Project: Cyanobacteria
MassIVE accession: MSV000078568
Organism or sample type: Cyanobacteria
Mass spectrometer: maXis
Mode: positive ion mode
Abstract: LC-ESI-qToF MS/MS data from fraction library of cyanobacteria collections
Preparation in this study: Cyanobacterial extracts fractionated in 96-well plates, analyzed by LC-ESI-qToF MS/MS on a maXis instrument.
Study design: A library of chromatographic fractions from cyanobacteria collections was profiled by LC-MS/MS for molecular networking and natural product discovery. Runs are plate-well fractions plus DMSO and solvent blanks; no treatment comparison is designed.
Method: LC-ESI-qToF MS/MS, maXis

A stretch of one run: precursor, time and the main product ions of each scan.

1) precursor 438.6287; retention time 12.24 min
159.0824; 495
301.3066; 390
315.3088; 1000
322.0218; 400
356.2977; 421
364.9131; 453
371.3420; 569
372.3357; 421
387.9029; 516

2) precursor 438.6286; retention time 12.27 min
124.1156; 1000
271.1237; 1000
301.3548; 814
315.3176; 1000
372.3516; 884

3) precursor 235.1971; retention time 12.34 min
122.1134; 671
123.1262; 603
135.1168; 986
136.1207; 616
136.1393; 589
169.9459; 534
177.2214; 548
193.1776; 754
195.1888; 520
197.9800; 548
211.0054; 589
212.9939; 603
219.2071; 438
219.2568; 863
233.2817; 1000

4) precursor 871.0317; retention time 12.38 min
159.0391; 197
217.0279; 128
227.0583; 1000
228.0660; 71
243.0428; 94
353.0848; 87
363.1002; 228
423.4444; 74
431.1212; 310
438.7123; 73
501.1501; 81
557.0706; 84
563.6068; 89
567.1581; 105
569.6468; 92
633.1119; 74
635.1794; 107
636.1611; 73
703.2034; 149
834.8928; 95
867.9856; 105
868.9958; 118

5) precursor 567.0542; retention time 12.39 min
91.0197; 81
159.0381; 521
161.0418; 58
211.9199; 70
224.0996; 64
227.0588; 1000
229.0679; 82
250.8527; 55
251.0671; 55
295.0788; 126
297.0779; 69
361.3961; 61
363.0991; 697
364.1059; 110
365.0993; 102
423.8742; 69
431.1222; 518
499.1388; 90
510.7995; 66
520.8414; 58
532.6199; 61
564.8876; 85

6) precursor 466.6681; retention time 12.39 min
159.0371; 723
180.1696; 422
227.0566; 1000
261.2723; 434
266.0889; 506
306.1011; 470
329.1303; 434
360.3297; 494
385.1591; 591
404.1409; 458
431.1253; 410
448.0681; 566
464.7466; 651

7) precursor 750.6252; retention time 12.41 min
227.0589; 32
693.6855; 24
709.7229; 1000
710.7273; 387
711.7234; 461
712.7281; 190
713.7307; 37

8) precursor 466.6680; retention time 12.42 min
159.0382; 857
227.0552; 1000
268.8109; 679
300.3606; 429
309.6713; 464
373.7970; 524
423.3542; 512
437.3872; 429
463.4058; 452
464.7500; 417
466.6728; 679

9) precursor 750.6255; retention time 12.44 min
227.0587; 36
709.7236; 1000
710.7271; 509
711.7222; 546
712.7279; 177
713.7303; 40

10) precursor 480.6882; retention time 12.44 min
159.0385; 160
172.2032; 282
227.0603; 204
258.2403; 243
311.0175; 265
336.9851; 249
385.7533; 199
401.1649; 271
441.5121; 1000
442.5131; 304
463.4313; 210
477.9951; 238

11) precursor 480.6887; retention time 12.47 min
149.0222; 151
207.1508; 127
227.0555; 293
258.2467; 142
275.0480; 142
277.0591; 130
279.1207; 151
303.2691; 157
323.0264; 124
345.0175; 118
347.1247; 133
387.4012; 166
411.1920; 124
414.0866; 115
441.5098; 1000
442.5110; 284
443.5302; 133
443.9103; 139
444.6866; 163
470.1324; 118
478.4522; 163
480.6872; 130

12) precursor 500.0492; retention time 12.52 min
64.0907; 45
91.0045; 32
145.9672; 35
159.0090; 196
162.9855; 37
184.9417; 62
226.9594; 36
227.0165; 1000
228.0201; 76
230.9969; 31
252.9499; 33
290.3387; 40
295.0226; 81
299.0282; 32
320.9543; 35
363.0307; 254
388.9626; 44
431.0355; 42
496.7083; 35
496.9675; 45
497.4602; 40
497.9532; 41
